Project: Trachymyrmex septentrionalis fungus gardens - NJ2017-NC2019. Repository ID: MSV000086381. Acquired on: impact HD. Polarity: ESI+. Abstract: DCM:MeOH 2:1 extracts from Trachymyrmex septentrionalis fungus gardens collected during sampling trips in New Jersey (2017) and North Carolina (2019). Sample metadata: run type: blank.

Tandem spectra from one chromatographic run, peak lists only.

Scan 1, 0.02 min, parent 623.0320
mz,intensity
623.0314,999
558.0153,279
541.0071,103
540.0036,849
477.9857,323
475.9902,189
457.9788,58
455.9818,164
415.9666,112
413.9710,114
393.9644,184
351.9521,81
331.9447,98
289.9309,51

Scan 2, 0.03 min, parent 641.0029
mz,intensity
603.0339,272
602.0246,999

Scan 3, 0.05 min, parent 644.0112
mz,intensity
644.0107,999
622.0206,56
602.0209,251
582.0129,36
540.0004,37

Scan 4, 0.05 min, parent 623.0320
mz,intensity
623.0317,999
558.0145,309
541.0062,103
540.0045,869
477.9859,339
475.9907,183
457.9802,48
455.9828,168
415.9672,111
413.9698,124
393.9643,188
351.9512,73
331.9445,102
289.9307,57

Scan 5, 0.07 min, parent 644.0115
mz,intensity
644.0084,999
603.0216,51
602.0194,197

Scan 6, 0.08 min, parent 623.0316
mz,intensity
623.0316,999
558.0159,251
541.0056,104
540.0042,864
477.9856,321
475.9898,172
457.9786,59
455.9823,166
415.9658,119
413.9726,125
393.9641,203
351.9514,74
331.9437,82
289.9310,60

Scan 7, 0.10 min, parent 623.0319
mz,intensity
623.0314,999
558.0144,252
541.0090,84
540.0038,830
477.9854,291
475.9897,169
457.9772,53
455.9828,163
415.9666,93
413.9705,121
393.9632,175
351.9523,66
331.9434,94
289.9323,55

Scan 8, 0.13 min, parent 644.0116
mz,intensity
644.0101,999
603.0280,86
602.0220,327
562.0119,55

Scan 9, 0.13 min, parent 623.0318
mz,intensity
623.0314,999
558.0146,235
541.0054,89
540.0040,773
477.9849,298
475.9904,173
457.9779,50
455.9823,142
415.9671,113
413.9703,103
393.9641,155
351.9525,61
331.9435,84
289.9320,56

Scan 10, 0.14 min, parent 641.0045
mz,intensity
603.0338,201
602.0168,999

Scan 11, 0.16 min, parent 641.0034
mz,intensity
622.0443,219
603.0220,284
602.0192,999
582.0252,161

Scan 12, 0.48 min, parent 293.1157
mz,intensity
225.0526,148
207.0369,999
190.0294,77
189.0245,642
179.0421,157
171.0147,75
161.0273,242
143.0145,191
125.0010,111
120.9544,123
114.9421,205
102.9414,66
86.9452,68
84.9287,292

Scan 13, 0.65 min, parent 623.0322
mz,intensity
623.0316,999
558.0155,294
541.0049,104
540.0042,849
477.9862,347
475.9908,184
457.9799,52
455.9830,146
415.9674,109
413.9714,110
393.9641,165
351.9510,71
331.9450,105
289.9323,59

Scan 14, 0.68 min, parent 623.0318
mz,intensity
623.0316,999
558.0148,318
541.0071,117
540.0037,967
477.9857,337
475.9882,198
457.9799,53
455.9832,178
415.9669,133
413.9707,146
393.9638,207
351.9522,70
331.9448,98
289.9328,50

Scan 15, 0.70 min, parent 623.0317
mz,intensity
623.0314,999
558.0145,266
541.0073,84
540.0034,844
477.9856,315
475.9896,160
457.9789,50
455.9828,163
415.9663,98
413.9704,135
393.9635,187
351.9518,59
331.9439,91
289.9309,60

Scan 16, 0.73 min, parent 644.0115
mz,intensity
644.0129,999
602.0223,284
582.0071,55

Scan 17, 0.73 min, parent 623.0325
mz,intensity
623.0325,999
558.0145,310
541.0089,77
540.0043,846
477.9855,317
475.9905,162
457.9794,49
455.9841,159
415.9671,104
413.9694,112
393.9638,177
351.9513,61
331.9443,80
289.9305,47

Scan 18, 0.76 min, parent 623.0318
mz,intensity
623.0323,999
558.0156,291
541.0065,107
540.0050,934
477.9856,324
475.9898,167
457.9799,62
455.9840,155
415.9668,105
413.9707,124
393.9644,185
351.9518,86
331.9443,103
289.9319,61

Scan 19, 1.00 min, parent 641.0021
mz,intensity
640.9990,186
602.0281,999

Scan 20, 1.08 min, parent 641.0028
mz,intensity
622.0408,345
602.0229,999

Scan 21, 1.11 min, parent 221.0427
mz,intensity
221.0444,274
186.0702,939
185.0628,999
171.0116,51
170.0533,112
169.0411,153
159.0587,58
108.0404,869
107.0329,314

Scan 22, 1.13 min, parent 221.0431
mz,intensity
221.0421,305
187.0686,114
186.0707,999
185.0628,915
170.0517,68
169.0421,138
168.9028,61
168.0383,55
159.0558,65
152.9285,76
130.9772,74
108.0409,923
107.0323,383
78.9960,68

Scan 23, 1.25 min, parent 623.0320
mz,intensity
623.0312,999
558.0153,266
541.0050,88
540.0049,863
477.9853,316
475.9896,186
457.9785,58
455.9828,175
415.9667,100
413.9701,105
393.9643,179
351.9515,75
331.9445,88
289.9323,53

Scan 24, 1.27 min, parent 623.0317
mz,intensity
623.0319,999
558.0151,278
541.0076,93
540.0044,896
477.9854,323
475.9903,185
457.9803,54
455.9825,159
415.9685,128
413.9693,113
393.9633,188
351.9513,70
331.9440,96
289.9315,46

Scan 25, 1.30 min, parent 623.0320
mz,intensity
623.0315,999
558.0151,282
541.0063,76
540.0036,868
477.9851,314
475.9893,175
457.9785,50
455.9836,180
415.9662,110
413.9721,118
393.9632,174
351.9527,71
331.9444,84
289.9313,68

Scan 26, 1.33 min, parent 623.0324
mz,intensity
623.0312,999
558.0153,281
541.0082,79
540.0033,866
477.9852,320
475.9897,172
457.9785,50
455.9840,167
415.9673,126
413.9705,108
393.9638,181
351.9512,72
331.9437,119
289.9315,52

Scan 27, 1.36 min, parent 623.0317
mz,intensity
623.0317,999
558.0150,261
541.0070,109
540.0047,825
477.9869,329
475.9914,177
457.9792,51
455.9831,185
415.9688,120
413.9713,108
393.9645,167
351.9509,63
331.9432,101
289.9302,57

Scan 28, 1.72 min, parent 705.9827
mz,intensity
705.9913,214
645.0182,142
644.0131,999
622.0296,49
603.0222,47
602.0287,50

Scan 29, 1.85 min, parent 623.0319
mz,intensity
623.0316,999
558.0154,273
541.0072,94
540.0039,861
477.9857,313
475.9910,186
457.9783,53
455.9822,185
415.9660,111
413.9716,110
393.9646,191
351.9511,64
331.9436,94
289.9312,50

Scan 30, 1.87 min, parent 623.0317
mz,intensity
623.0319,999
558.0156,270
541.0063,82
540.0039,818
477.9860,315
475.9900,179
457.9790,50
455.9824,165
415.9671,112
413.9709,104
393.9633,189
351.9503,60
331.9443,89
289.9313,48

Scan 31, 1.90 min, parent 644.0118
mz,intensity
644.0120,999
637.9748,53
603.0289,74
602.0302,183

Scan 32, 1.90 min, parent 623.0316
mz,intensity
623.0324,999
558.0160,275
541.0080,83
540.0045,811
477.9850,303
475.9907,174
457.9792,48
455.9830,144
415.9667,104
413.9708,106
393.9642,184
351.9519,77
331.9453,90
289.9334,58

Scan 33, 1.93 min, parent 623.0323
mz,intensity
623.0328,999
558.0154,275
541.0061,95
540.0049,868
477.9853,322
475.9897,199
457.9786,45
455.9827,167
415.9665,107
413.9717,118
393.9640,182
351.9534,80
331.9448,93
289.9324,74

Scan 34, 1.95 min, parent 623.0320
mz,intensity
623.0316,999
558.0159,273
541.0067,103
540.0038,808
477.9854,348
475.9897,188
457.9776,57
455.9832,150
415.9664,122
413.9703,105
393.9641,197
351.9516,62
331.9443,86
289.9315,52

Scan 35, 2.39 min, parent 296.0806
mz,intensity
296.0799,999
268.0501,250
237.0573,62
236.0556,252
200.0558,37
168.0586,69

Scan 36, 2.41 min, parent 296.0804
mz,intensity
296.0801,999
268.0871,34
268.0457,294
240.0486,52
237.0592,109
236.0556,476
226.0349,30
200.0495,54
180.0609,26
168.0613,59

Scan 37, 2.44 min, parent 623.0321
mz,intensity
623.0325,999
558.0151,334
541.0073,94
540.0046,991
477.9852,396
475.9903,210
457.9790,75
455.9841,182
415.9680,140
413.9713,138
393.9644,201
351.9514,92
331.9453,112
289.9314,66

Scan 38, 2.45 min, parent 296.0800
mz,intensity
296.0809,999
269.0523,29
268.0820,35
268.0473,194
254.0712,25
240.0484,25
237.0571,53
236.0554,320
228.0818,21
226.0339,28
200.0531,49
196.0563,14
180.0644,39
168.0596,65

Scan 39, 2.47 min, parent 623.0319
mz,intensity
623.0319,999
558.0152,273
541.0070,74
540.0042,931
477.9853,356
475.9894,191
457.9762,53
455.9833,162
415.9667,117
413.9705,110
393.9636,211
351.9526,93
331.9448,98
289.9322,64

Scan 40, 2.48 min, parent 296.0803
mz,intensity
296.0797,999
269.0885,15
269.0519,21
268.0837,92
268.0457,187
240.0531,17
237.0632,38
236.0556,280
228.0848,22
208.0233,20
200.0521,38
180.0612,22
169.0650,16
168.0606,53

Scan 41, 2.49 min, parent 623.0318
mz,intensity
623.0319,999
558.0153,293
541.0079,117
540.0044,929
477.9856,362
475.9896,201
457.9779,61
455.9839,161
415.9664,137
413.9709,136
393.9637,213
351.9507,83
331.9442,114
289.9321,63

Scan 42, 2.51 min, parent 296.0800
mz,intensity
296.0799,999
269.0865,13
269.0488,35
268.0818,55
268.0467,189
254.0662,23
240.0506,30
237.0572,28
236.0561,302
228.0898,13
226.0350,22
200.0529,53
180.0627,18
168.0598,65

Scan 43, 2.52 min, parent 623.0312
mz,intensity
623.0319,999
558.0154,312
541.0073,101
540.0051,915
477.9853,354
475.9903,219
457.9814,66
455.9841,191
415.9681,130
413.9709,135
393.9646,199
351.9525,84
331.9449,125
289.9317,69

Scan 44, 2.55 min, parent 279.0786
mz,intensity
279.0782,145
213.0967,225
205.0289,44
204.0260,582
186.0140,265
156.9915,32
155.9895,472
125.0640,58
124.0614,999
122.0456,92
109.0196,34
108.0168,616
95.0309,50
92.0198,271

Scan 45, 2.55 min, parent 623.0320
mz,intensity
623.0317,999
558.0148,307
541.0072,93
540.0040,864
477.9853,323
475.9902,196
457.9774,53
455.9834,155
415.9664,116
413.9705,148
393.9644,183
351.9524,81
331.9439,78
290.9142,50

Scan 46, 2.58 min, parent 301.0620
mz,intensity
301.0620,999
231.9827,34
226.0126,89
207.9965,41
204.0233,50
199.0351,43
186.0194,50
181.0245,45
155.9892,42
146.0472,120
145.0381,165
108.0161,90
93.0250,39
80.0183,34

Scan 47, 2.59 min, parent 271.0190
mz,intensity
156.9918,48
155.9894,775
116.0012,130
110.0327,62
109.0205,53
108.0169,999
92.0198,459
65.0051,38

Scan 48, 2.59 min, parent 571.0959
mz,intensity
303.0600,51
302.0641,153
301.0616,999
293.0025,162
279.0786,52

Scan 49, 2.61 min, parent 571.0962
mz,intensity
303.0597,45
302.0647,161
301.0619,999
293.0023,154
279.0780,40

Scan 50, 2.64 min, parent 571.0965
mz,intensity
303.0597,50
302.0648,158
301.0617,999
293.0019,154

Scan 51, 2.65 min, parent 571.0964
mz,intensity
303.0571,45
302.0653,150
301.0616,999
293.0031,134

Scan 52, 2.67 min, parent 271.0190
mz,intensity
156.9915,32
155.9893,635
116.0011,151
110.0328,67
109.0200,39
108.0169,999
92.0200,527
80.0180,34
65.0051,75

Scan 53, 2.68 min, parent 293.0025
mz,intensity
268.0826,137
268.0462,610
240.0477,270
236.0538,999
228.0843,130
196.0592,164
180.0702,124
168.0587,319

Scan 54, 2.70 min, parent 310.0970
mz,intensity
310.0970,373
283.0677,47
282.0631,268
239.0744,169
238.0710,999
211.0414,32
210.0744,150
210.0376,222
182.0403,73

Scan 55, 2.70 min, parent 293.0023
mz,intensity
268.0851,233
268.0473,544
240.0488,236
236.0545,999
228.0937,153
200.0524,145
168.0624,490

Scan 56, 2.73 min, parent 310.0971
mz,intensity
310.0965,435
283.0669,64
282.0641,463
239.0750,150
238.0712,999
211.0408,43
210.0742,199
210.0377,256
182.0406,90

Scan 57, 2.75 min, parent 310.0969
mz,intensity
310.0968,519
283.0672,81
282.0637,582
239.0746,141
238.0712,999
211.0769,33
211.0406,54
210.0746,238
210.0379,311
182.0408,117

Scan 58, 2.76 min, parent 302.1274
mz,intensity
271.0993,39
270.0991,297
239.0748,160
238.0713,999
210.0719,85
210.0386,220
182.0424,31

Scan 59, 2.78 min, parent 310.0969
mz,intensity
310.0967,474
283.0672,90
282.0641,581
239.0746,150
238.0709,999
211.0780,34
211.0406,59
210.0744,225
210.0382,322
182.0403,108

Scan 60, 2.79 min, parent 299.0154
mz,intensity
297.0838,538
296.0804,153
270.1020,242
238.0706,899
237.0608,190
210.0372,161
183.9866,999
148.0278,497
136.0153,351
120.0185,993
116.0014,304
114.9941,174
108.0163,309
93.0036,328
